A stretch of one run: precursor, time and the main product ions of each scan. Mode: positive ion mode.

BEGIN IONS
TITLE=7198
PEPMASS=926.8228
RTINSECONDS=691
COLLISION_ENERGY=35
95.0854 32
97.8975 32
100.1119 77
103.8819 27
103.9974 38
176.8095 59
360.1670 52
536.6508 70
565.5573 100
891.7761 64
END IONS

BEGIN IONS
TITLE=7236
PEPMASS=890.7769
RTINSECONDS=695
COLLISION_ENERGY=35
125.1397 12
165.0081 19
189.9977 20
220.9264 17
236.2184 20
248.7726 19
492.2990 21
504.2207 21
575.5052 29
577.5189 100
591.5003 56
617.5148 50
768.9238 24
END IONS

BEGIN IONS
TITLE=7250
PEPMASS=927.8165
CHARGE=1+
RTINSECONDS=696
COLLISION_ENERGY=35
100.1121 58
100.8886 43
103.8545 51
121.1009 49
121.1059 48
130.9206 62
171.1873 80
430.7484 100
476.0817 84
797.8513 77
861.7003 77
920.2669 82
END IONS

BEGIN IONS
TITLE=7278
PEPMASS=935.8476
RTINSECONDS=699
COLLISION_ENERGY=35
95.9877 13
174.0360 18
189.8283 20
206.9323 24
239.0700 24
260.9635 26
276.9591 24
549.3802 33
850.6931 31
875.7100 100
877.7169 69
END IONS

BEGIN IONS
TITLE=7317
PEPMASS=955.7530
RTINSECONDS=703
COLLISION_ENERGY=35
154.8908 19
159.1710 20
194.7825 21
468.5051 24
592.5752 40
668.9516 23
684.5313 59
797.6296 100
813.6226 38
909.7465 30
920.8138 47
END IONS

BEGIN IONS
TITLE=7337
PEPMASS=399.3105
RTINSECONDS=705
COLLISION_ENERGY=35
65.9240 9
67.9556 8
71.0856 13
87.1197 8
90.0299 8
111.0438 10
225.2228 12
263.0881 11
296.2943 12
331.6669 10
399.3088 100
END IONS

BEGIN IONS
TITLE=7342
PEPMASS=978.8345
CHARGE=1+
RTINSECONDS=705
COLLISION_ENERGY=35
100.9962 41
105.9692 42
139.8789 57
169.0533 67
532.5251 83
552.2107 76
603.5388 91
605.5535 100
619.5286 85
658.9889 77
764.8769 77
END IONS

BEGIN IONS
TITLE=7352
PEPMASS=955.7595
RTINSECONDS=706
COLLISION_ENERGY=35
108.8443 8
114.0814 9
205.1806 12
221.7592 14
258.1714 14
330.9601 15
487.3775 36
511.6082 16
531.3648 16
588.6829 15
615.4599 26
684.5301 43
751.3317 19
768.6218 24
797.6284 100
813.6224 48
END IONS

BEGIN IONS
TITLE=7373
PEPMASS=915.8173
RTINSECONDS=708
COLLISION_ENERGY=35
97.0994 37
106.9791 49
136.0673 53
143.1065 65
151.8427 65
232.0524 88
254.9551 73
260.9022 77
604.5377 100
671.1799 90
674.1555 82
806.7274 98
END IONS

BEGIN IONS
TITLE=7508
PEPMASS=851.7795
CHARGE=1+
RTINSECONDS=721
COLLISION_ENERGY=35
95.0855 51
109.1012 35
121.1012 35
547.4733 66
549.4880 75
552.4948 28
569.4554 72
571.4704 92
573.4861 46
575.5033 100
578.5131 39
579.5156 37
595.4703 65
597.4869 72
END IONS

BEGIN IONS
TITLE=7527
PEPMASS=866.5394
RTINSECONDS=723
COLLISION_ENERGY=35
107.0840 18
114.9941 22
124.8972 22
133.0860 100
162.1284 24
177.1127 32
209.8718 32
223.1936 30
478.8794 37
736.3068 39
747.4718 35
END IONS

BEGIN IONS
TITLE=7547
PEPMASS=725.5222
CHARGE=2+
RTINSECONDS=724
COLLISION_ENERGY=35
125.2081 4
133.0859 37
163.9547 5
173.4593 100
174.2658 5
177.1122 20
221.1386 10
229.6516 7
239.6560 6
239.9435 5
257.8148 6
300.0586 6
322.7187 7
381.3936 6
428.1283 6
700.1608 6
793.2520 7
916.3435 6
916.5647 7
END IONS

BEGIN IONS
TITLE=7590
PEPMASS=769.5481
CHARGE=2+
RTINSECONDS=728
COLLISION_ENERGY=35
133.0858 100
147.3487 12
147.3586 24
147.3692 10
173.4555 24
173.4653 31
175.0967 11
177.1121 56
221.1381 34
309.1914 14
341.3424 18
353.2170 12
385.3680 10
397.2439 11
528.7984 10
761.5370 21
769.5475 16
899.5505 11
909.0031 9
1004.6277 11
1169.8470 11
1180.7379 10
END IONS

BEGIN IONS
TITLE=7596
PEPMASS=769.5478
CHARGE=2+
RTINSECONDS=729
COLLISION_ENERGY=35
131.8702 11
133.0859 65
147.3122 11
147.3402 19
147.3497 20
147.3595 45
147.3698 19
147.3887 12
147.3971 12
173.4532 14
173.4610 100
177.1120 36
185.0536 11
194.2274 12
238.9634 13
252.3265 12
264.7154 12
301.5038 14
305.1014 11
323.8748 13
783.3271 14
919.4728 17
END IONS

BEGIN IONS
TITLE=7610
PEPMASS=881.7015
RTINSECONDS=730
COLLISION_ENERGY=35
95.1241 12
98.0088 11
122.9255 13
169.7916 22
207.7950 25
388.4634 23
396.7279 24
443.7952 29
524.6046 31
586.9443 24
599.5042 32
600.5045 23
813.6987 80
881.7053 100
END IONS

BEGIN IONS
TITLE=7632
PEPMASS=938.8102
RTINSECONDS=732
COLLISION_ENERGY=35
115.0994 30
148.0730 40
154.8640 41
156.0558 44
168.1375 41
211.0894 52
217.0038 50
224.2325 53
299.2016 100
395.1119 52
479.0378 57
536.4367 59
731.5857 55
904.3681 68
921.7529 98
END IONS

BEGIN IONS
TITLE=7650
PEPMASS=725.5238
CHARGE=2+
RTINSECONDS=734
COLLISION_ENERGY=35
133.0860 83
173.4602 100
177.1122 37
199.1250 11
212.5084 8
221.1385 21
243.1522 13
266.7018 8
341.3422 10
381.9691 9
385.3690 9
436.8802 8
453.4353 8
477.1646 9
717.5153 10
725.5216 15
727.2192 8
984.5380 8
1077.2969 8
1080.7908 9
1168.8573 12
1169.8455 9
END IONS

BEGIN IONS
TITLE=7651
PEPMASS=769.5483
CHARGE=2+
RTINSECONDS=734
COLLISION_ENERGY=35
133.0859 100
147.3446 16
147.3549 29
147.3654 18
147.3754 13
167.7124 10
173.4553 29
173.4646 44
177.1122 41
190.4371 10
199.1258 12
221.1380 20
263.3288 10
309.1907 17
319.7777 11
341.3424 21
739.4120 13
769.5435 22
827.6349 11
865.7358 14
1081.0626 15
1124.8264 14
END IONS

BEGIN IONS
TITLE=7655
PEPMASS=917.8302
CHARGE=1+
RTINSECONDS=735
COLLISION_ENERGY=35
100.1122 43
118.0821 53
121.1360 58
121.1495 51
136.8810 49
355.4055 81
395.0749 83
434.9086 78
545.0767 84
711.3661 100
END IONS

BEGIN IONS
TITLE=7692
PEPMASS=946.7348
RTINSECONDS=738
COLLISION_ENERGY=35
133.0860 12
146.9894 6
160.8690 6
191.8757 6
278.3139 7
339.2268 8
433.7210 8
590.8193 8
724.8422 8
878.7285 16
946.7336 100
END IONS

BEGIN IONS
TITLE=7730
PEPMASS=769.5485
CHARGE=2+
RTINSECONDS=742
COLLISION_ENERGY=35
133.0859 100
173.4586 75
177.1122 60
199.1252 11
221.1383 28
229.6517 14
243.1514 9
265.1647 8
341.3423 19
353.2179 8
385.3696 18
441.2691 8
761.0374 7
761.5336 10
769.5447 23
814.2292 8
828.5195 7
916.5709 8
960.5996 7
1004.6213 9
1256.9025 9
1345.9532 8
END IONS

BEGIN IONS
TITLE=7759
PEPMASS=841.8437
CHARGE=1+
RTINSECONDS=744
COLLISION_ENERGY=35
89.0599 60
95.0854 42
97.0077 56
130.0550 65
133.0858 80
136.0894 68
181.0667 70
221.9915 83
277.9878 99
323.1755 89
325.8416 100
359.3693 100
455.2814 86
END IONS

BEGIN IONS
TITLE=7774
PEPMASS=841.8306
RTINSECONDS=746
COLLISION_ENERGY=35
94.9201 42
113.1180 43
133.0862 100
136.9740 42
165.9788 63
190.8774 54
233.2088 53
325.0863 77
344.7655 64
598.2776 76
737.1000 73
END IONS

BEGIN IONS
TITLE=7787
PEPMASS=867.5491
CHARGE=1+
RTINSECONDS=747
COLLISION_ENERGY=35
121.1585 59
131.0849 73
133.0857 90
133.9943 59
201.7727 71
226.9767 75
379.8370 87
437.7422 86
529.8865 76
555.3629 100
601.7485 87
863.4885 85
END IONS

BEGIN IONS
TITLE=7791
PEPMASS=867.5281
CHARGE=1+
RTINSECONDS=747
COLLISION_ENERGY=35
111.0574 63
170.9030 72
185.9312 76
187.9395 83
269.8781 94
296.3199 83
479.5175 85
511.3388 91
519.4236 100
END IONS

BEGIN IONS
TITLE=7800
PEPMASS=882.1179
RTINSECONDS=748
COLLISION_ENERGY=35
95.0855 46
97.9705 50
97.9745 100
201.2364 29
229.2316 26
245.2806 24
333.1686 24
333.2963 26
399.9127 30
576.5070 53
577.5166 48
578.5229 55
579.5233 52
598.4902 41
599.4944 90
601.5114 29
603.5236 40
623.5036 36
624.5067 87
624.8832 30
625.5078 57
779.7732 29
END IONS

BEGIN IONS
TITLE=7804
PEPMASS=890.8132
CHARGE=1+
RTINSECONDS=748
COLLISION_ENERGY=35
193.8152 58
194.0618 56
210.7945 58
211.9714 59
218.2537 58
283.2639 60
401.8533 60
419.7719 73
577.5201 100
836.0316 73
END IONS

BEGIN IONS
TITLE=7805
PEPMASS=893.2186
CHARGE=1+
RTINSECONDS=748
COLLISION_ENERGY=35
95.9735 40
101.9257 40
133.0857 100
143.9745 65
144.1471 58
164.0923 62
238.2327 67
338.1217 75
342.2948 75
438.2899 79
601.5210 75
END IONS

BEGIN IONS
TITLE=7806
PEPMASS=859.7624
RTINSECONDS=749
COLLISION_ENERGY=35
103.9325 18
107.0287 28
116.1226 22
121.1434 27
138.0659 26
173.1595 32
175.8824 35
246.2024 30
252.1346 35
261.9296 38
359.1928 37
370.9721 36
602.5258 40
859.7638 100
END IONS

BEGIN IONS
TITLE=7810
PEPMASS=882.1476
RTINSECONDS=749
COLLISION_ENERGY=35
95.0855 34
97.9705 43
97.9745 97
332.7570 28
417.2921 26
576.5089 34
577.5099 45
579.5258 44
597.4879 34
598.4875 50
599.4948 79
600.5071 31
601.5103 41
602.5244 35
603.5260 29
623.5025 52
624.5068 100
625.5099 63
END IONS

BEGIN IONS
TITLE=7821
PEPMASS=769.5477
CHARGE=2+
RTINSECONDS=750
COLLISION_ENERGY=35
133.0859 100
173.4566 52
173.4661 33
177.1122 48
199.1252 19
221.1386 30
229.6511 11
265.1646 8
309.1913 9
341.3419 19
353.2148 8
385.3693 9
761.0341 8
769.5458 24
916.5667 9
933.8803 7
960.6024 8
1093.6749 9
1168.8483 9
1169.8586 10
1213.8767 8
1257.9071 10
END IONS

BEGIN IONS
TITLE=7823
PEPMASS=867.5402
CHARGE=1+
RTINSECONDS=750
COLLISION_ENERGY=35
121.9482 59
123.8561 63
148.0619 81
150.8820 70
417.0037 97
811.0140 100
END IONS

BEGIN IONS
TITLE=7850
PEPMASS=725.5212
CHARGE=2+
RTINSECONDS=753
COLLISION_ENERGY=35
133.0859 100
134.0897 10
135.3932 6
136.7906 6
139.7473 6
141.0319 6
173.4575 85
173.4670 23
177.1122 50
178.1150 11
195.9288 7
199.1250 8
221.1384 15
265.1641 8
267.5868 6
302.2970 8
309.1906 13
341.3421 10
342.5423 7
460.9060 7
609.9189 8
665.0252 8
END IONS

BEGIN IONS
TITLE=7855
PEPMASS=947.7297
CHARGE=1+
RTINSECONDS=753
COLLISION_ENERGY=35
250.1883 2
257.8858 3
376.1269 3
575.5060 4
879.6595 2
879.7406 100
END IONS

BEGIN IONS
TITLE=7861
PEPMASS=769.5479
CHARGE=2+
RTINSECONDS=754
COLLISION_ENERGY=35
131.0706 8
133.0858 100
159.1010 7
173.4574 95
173.4670 30
177.1121 54
199.1257 11
221.1384 21
232.6310 7
265.1664 8
341.3414 20
397.2434 10
485.6923 8
599.6039 8
761.5355 13
769.5458 32
848.8661 9
857.5208 9
1128.2212 11
1168.8477 10
1248.8223 8
1301.8932 8
END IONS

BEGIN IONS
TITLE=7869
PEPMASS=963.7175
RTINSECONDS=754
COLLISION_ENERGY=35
96.8764 4
105.0841 4
107.9031 5
129.1017 6
136.1439 6
142.0668 5
154.8631 6
182.9447 7
215.2014 7
282.7827 8
282.9074 9
296.8524 7
335.0148 7
343.4200 8
384.0789 7
600.8016 9
618.7442 8
623.5015 11
680.0874 8
704.4991 8
719.2620 8
905.7572 100
END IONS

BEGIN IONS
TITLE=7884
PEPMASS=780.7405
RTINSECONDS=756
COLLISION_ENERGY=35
97.1010 33
98.9217 34
106.8839 39
108.0594 34
121.0643 40
135.1694 53
181.0627 48
201.0120 51
209.1394 69
221.1371 62
507.4779 100
507.9306 68
535.5113 91
596.9250 67
662.7641 73
END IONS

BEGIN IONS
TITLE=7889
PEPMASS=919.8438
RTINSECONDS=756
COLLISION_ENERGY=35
157.0976 61
187.9781 75
328.8604 84
353.3023 87
515.1764 100
567.8901 77
588.6219 84
622.9414 88
END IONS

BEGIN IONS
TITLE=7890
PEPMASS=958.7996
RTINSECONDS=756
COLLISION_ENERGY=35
103.0984 3
108.9222 4
297.7855 7
391.0642 8
442.9980 7
520.6817 6
550.2616 6
958.7913 100
END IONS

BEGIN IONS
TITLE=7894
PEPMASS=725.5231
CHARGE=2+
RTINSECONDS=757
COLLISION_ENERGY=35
133.0858 100
161.1166 8
168.9714 8
173.4570 79
173.4660 42
175.0964 9
177.1121 38
221.1385 21
251.6654 8
279.0397 9
297.3161 9
303.3191 8
341.3429 9
385.3678 14
426.9887 8
717.0084 13
725.5210 26
811.4887 11
872.5413 12
1004.6164 10
1256.8809 12
1448.6298 8
END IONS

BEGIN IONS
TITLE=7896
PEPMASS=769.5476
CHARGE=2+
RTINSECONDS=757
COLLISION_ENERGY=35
131.0702 10
133.0859 67
171.9194 7
173.4581 100
173.4675 20
177.1122 34
199.1251 7
221.1389 17
281.8033 7
341.3434 9
364.1104 7
385.2512 8
385.3684 12
453.5934 7
626.3768 7
742.5181 8
769.5473 14
856.8340 7
1122.5844 8
1124.8345 10
1134.5682 8
1168.8467 9
END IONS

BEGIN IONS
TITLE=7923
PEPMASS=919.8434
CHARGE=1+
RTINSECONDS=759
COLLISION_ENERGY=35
95.0856 56
100.1124 56
120.1458 63
121.1343 56
134.9332 57
164.0967 75
224.0457 75
272.3173 73
318.3674 100
385.1348 81
422.8511 86
691.6093 96
836.1962 81
END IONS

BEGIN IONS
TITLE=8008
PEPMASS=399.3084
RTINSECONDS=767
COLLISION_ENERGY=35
71.0854 17
95.0211 13
101.0597 14
127.1675 12
145.9671 12
164.1859 11
296.2941 14
399.3090 100
END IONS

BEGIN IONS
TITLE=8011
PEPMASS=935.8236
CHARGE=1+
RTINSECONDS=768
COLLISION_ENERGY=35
121.0309 47
126.9599 49
133.0860 78
243.1187 59
263.8803 56
373.2191 67
591.5634 100
669.0333 76
739.9836 66
783.3976 71
796.5244 93
END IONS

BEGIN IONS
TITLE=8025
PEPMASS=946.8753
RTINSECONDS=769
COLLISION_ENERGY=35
95.9206 51
107.9997 48
128.8588 67
133.0859 85
142.1618 77
151.1120 68
187.0678 87
542.4218 100
END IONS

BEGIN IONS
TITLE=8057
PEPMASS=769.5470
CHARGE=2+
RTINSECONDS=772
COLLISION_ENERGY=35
133.0858 100
134.6263 12
147.3352 11
147.3450 13
147.3561 29
147.3651 27
147.3761 21
147.3841 13
173.4582 89
177.1122 55
185.6147 13
215.6859 14
221.1378 23
272.0264 14
272.9070 14
339.2689 14
341.3424 18
761.5327 17
1037.7681 16
END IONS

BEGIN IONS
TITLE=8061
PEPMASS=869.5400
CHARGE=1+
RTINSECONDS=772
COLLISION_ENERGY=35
94.1110 44
106.0626 51
124.1335 54
134.0633 54
209.9783 79
210.1768 68
224.0260 81
266.9162 77
276.9695 77
508.9128 98
617.7011 100
END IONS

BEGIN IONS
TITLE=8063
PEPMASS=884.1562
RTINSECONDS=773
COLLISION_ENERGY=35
95.0854 21
279.1479 11
339.2889 13
538.5303 22
561.0761 12
578.5231 31
579.5263 39
599.5029 31
600.5057 54
601.5078 32
605.5404 23
625.5192 39
626.5224 100
627.5251 38
END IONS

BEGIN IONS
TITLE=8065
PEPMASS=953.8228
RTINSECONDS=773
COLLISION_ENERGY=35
102.9268 38
108.9040 50
129.1046 56
133.0859 100
153.8569 56
266.9139 70
342.9688 70
406.2169 74
537.8568 73
632.5745 80
773.0682 93
END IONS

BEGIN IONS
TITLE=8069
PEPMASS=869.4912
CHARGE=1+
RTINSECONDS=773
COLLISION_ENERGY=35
110.9162 51
111.0481 57
125.1509 52
142.9859 61
154.8176 67
181.0326 74
201.8064 76
286.2399 91
294.7051 87
295.6783 77
297.0293 86
319.1365 86
425.1983 79
445.9871 84
572.7575 78
574.2551 100
599.9832 98
659.7972 99
862.7105 89
END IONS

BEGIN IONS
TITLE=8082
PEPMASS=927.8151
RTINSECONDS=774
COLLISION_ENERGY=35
97.0423 13
99.0732 17
108.8582 21
109.9178 15
115.9702 17
121.0982 22
122.1618 24
158.9921 27
203.1805 25
236.9974 28
260.2774 32
276.7493 31
470.3531 31
606.5535 100
628.5400 37
629.5529 43
634.5596 29
END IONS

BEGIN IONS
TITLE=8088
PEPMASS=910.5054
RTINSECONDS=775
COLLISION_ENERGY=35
94.9600 27
95.0856 39
97.1016 32
101.0888 36
114.1312 29
122.1044 31
133.0858 43
561.5272 100
577.8554 51
626.5281 61
627.5280 65
END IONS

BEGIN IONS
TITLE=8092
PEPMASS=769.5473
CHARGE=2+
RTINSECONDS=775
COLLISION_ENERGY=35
131.0702 10
133.0859 100
173.4536 9
173.4630 46
177.1122 55
199.1257 10
221.1386 23
283.1751 10
297.3157 8
341.3422 13
342.3456 8
385.3685 14
761.5363 15
769.5492 19
960.5939 9
1004.6263 9
1048.6458 9
1081.7921 8
1169.8470 10
1212.8760 8
1300.9121 8
1301.9316 12
END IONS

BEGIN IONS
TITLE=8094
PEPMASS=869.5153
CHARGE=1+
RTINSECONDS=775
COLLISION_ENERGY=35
117.9184 69
133.8469 69
155.1077 75
155.9819 75
156.1080 63
241.0605 100
507.8694 91
END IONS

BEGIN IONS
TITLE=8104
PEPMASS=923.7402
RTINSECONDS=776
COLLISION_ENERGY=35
107.9808 3
133.0859 26
177.1125 10
286.7037 5
365.2596 5
698.7217 5
855.7405 39
923.7461 100
END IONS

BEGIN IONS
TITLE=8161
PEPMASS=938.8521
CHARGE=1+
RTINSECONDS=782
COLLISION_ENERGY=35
162.9202 42
204.0939 52
232.2166 52
341.2957 53
402.2139 51
436.1373 62
573.9211 46
590.5600 60
870.7641 100
END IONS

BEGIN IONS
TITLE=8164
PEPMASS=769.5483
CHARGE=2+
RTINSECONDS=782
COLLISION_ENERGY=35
131.0704 10
133.0859 100
173.4542 21
173.4633 91
177.1122 55
199.1259 12
221.1388 21
283.1763 11
341.3417 20
385.3701 9
563.4877 9
761.5311 12
769.5471 17
788.2935 8
916.5700 9
1049.6429 10
1092.6765 14
1125.8090 12
1213.9052 10
1300.9353 8
1301.9135 11
1303.2070 8
END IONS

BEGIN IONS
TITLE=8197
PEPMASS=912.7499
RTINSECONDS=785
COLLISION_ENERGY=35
93.0693 7
139.0201 10
176.0000 11
215.1861 11
297.6831 13
431.1203 13
431.1589 12
564.5460 27
565.5463 22
912.7511 100
END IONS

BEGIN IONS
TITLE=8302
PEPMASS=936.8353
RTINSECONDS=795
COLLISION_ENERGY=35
95.0856 18
97.0528 15
110.8632 17
115.9441 16
119.9344 20
121.0464 15
123.9902 16
126.8271 18
149.1478 17
192.8270 22
295.1388 27
337.8801 23
353.2786 27
425.9114 25
589.5574 29
591.5726 100
653.5499 75
END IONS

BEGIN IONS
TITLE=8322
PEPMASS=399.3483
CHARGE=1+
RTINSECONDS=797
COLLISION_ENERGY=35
71.0855 62
188.9929 62
215.7924 42
265.9629 51
296.2956 100
END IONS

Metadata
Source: Homo sapiens
MS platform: Obitrap ID-X Tribrid
Run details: clinical group: deceased body donor; method: reversed-phase C18, positive ESI, lipidomics; time: 2-10 days (fresh, pre-placement); decomposition stage: Fresh; material: tibial bone
Title: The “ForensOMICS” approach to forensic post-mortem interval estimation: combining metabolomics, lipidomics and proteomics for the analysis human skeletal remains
